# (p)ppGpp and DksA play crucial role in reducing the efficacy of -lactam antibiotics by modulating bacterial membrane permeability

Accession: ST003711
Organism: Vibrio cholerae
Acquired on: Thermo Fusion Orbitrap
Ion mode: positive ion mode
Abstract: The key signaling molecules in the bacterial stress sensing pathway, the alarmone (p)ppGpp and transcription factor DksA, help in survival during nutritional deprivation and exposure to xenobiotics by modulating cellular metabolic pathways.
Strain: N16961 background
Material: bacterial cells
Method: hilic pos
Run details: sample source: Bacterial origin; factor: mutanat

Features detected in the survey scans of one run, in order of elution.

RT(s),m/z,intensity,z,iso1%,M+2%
1120,174.113,6.9e3,-,-,-
1120,253.216,5.6e3,-,-,-
1122,139.075,1.6e4,-,-,-
1122,406.744,5.7e3,-,-,-
1124,218.034,1.6e4,-,-,-
1124,87.044,6.6e3,-,-,-
1126,176.093,6.4e3,-,-,-
1127,255.232,1.3e4,-,-,-
1129,195.123,1.1e4,-,-,-
1129,151.112,8.0e3,-,-,-
1129,98.060,5.9e3,-,-,-
1129,426.694,5.6e3,-,-,-
1131,446.119,3.1e4,-,-,-
1131,263.249,9.4e3,-,-,-
1131,153.091,6.3e3,-,-,-
1131,177.112,6.0e3,-,-,-
1134,125.096,9.2e3,-,-,-
1136,171.102,6.2e3,-,-,-
1136,123.117,5.5e3,-,-,-
1138,388.342,6.4e3,-,-,-
1142,84.045,6.8e3,-,-,-
1143,297.217,2.7e4,-,-,-
1143,195.123,1.3e4,-,-,-
1143,457.272,6.7e3,-,-,-
1143,127.087,5.8e3,-,-,-
1143,300.290,5.6e3,-,-,-
1143,410.720,5.6e3,-,-,-
1143,334.865,5.6e3,-,-,-
1143,466.149,5.5e3,-,-,-
1145,122.081,9.6e4,-,-,-
1145,174.160,2.9e4,-,-,-
1145,81.070,1.3e4,-,-,-
1145,175.133,1.2e4,-,-,-
1147,123.055,4.3e4,-,-,-
1149,170.118,5.4e3,-,-,-
1150,611.185,5.9e3,-,-,-
1154,163.133,8.7e4,-,-,-
1154,484.653,6.4e3,-,-,-
1154,173.117,6.0e3,-,-,-
1154,237.185,5.4e3,-,-,-
1156,298.221,6.6e3,-,-,-
1156,544.512,5.6e3,-,-,-
1158,271.227,1.3e4,-,-,-
1158,195.123,1.1e4,-,-,-
1158,270.829,8.8e3,-,-,-
1158,272.222,8.3e3,-,-,-
1158,458.629,6.2e3,-,-,-
1158,572.677,5.9e3,-,-,-
1158,106.086,5.8e3,-,-,-
1158,129.102,5.5e3,-,-,-
1159,131.118,9.7e3,-,-,-
1159,146.081,9.7e3,-,-,-
1159,364.733,5.5e3,-,-,-
1161,295.227,7.4e3,-,-,-
1163,277.265,2.2e4,-,-,-
1163,375.079,1.4e4,-,-,-
1163,440.268,7.8e3,-,-,-
1163,460.294,7.5e3,-,-,-
1163,186.149,6.5e3,-,-,-
1163,372.830,5.8e3,-,-,-
1165,194.118,4.9e4,-,-,-
1165,373.121,1.6e4,-,-,-
1165,299.258,1.5e4,1,26,-
1165,100.076,1.3e4,-,-,-
1166,389.095,3.7e4,-,-,-
1166,131.082,2.1e4,-,-,-
1166,463.028,1.3e4,-,-,-
1168,403.111,3.4e4,1,16,-
1168,166.086,1.7e4,-,-,-
1168,477.043,1.1e4,-,-,-
1168,387.137,1.1e4,-,-,-
1168,479.041,6.6e3,-,-,-
1168,542.515,5.9e3,-,-,-
1170,222.112,8.2e3,-,-,-
1170,306.264,5.5e3,-,-,-
1172,276.196,8.5e4,1,24,-
1172,332.162,3.4e4,1,23,-
1172,151.097,1.5e4,-,-,-
1172,89.060,1.3e4,-,-,-
1172,226.180,1.2e4,-,-,-
1172,318.843,9.4e3,-,-,-
1172,144.102,5.4e3,-,-,-
1174,572.437,2.3e4,-,-,-
1174,616.463,2.0e4,-,-,-
1174,329.005,2.0e4,-,-,-
1174,818.359,1.7e4,-,-,-
1174,194.154,1.6e4,-,-,-
1174,660.490,1.5e4,-,-,-
1174,834.615,1.2e4,-,-,-
1174,332.280,7.2e3,-,-,-
1174,173.082,7.0e3,-,-,-
1175,512.416,8.7e4,1,31,-
1175,658.510,8.3e4,1,30,-
1175,556.442,7.5e4,1,38,-
1175,484.254,6.4e4,1,22,-
1175,600.468,6.0e4,1,38,-
1175,702.536,5.3e4,1,45,-
1175,644.495,4.7e4,-,-,-
1175,169.134,3.9e4,-,-,-
1175,688.521,3.6e4,1,43,-
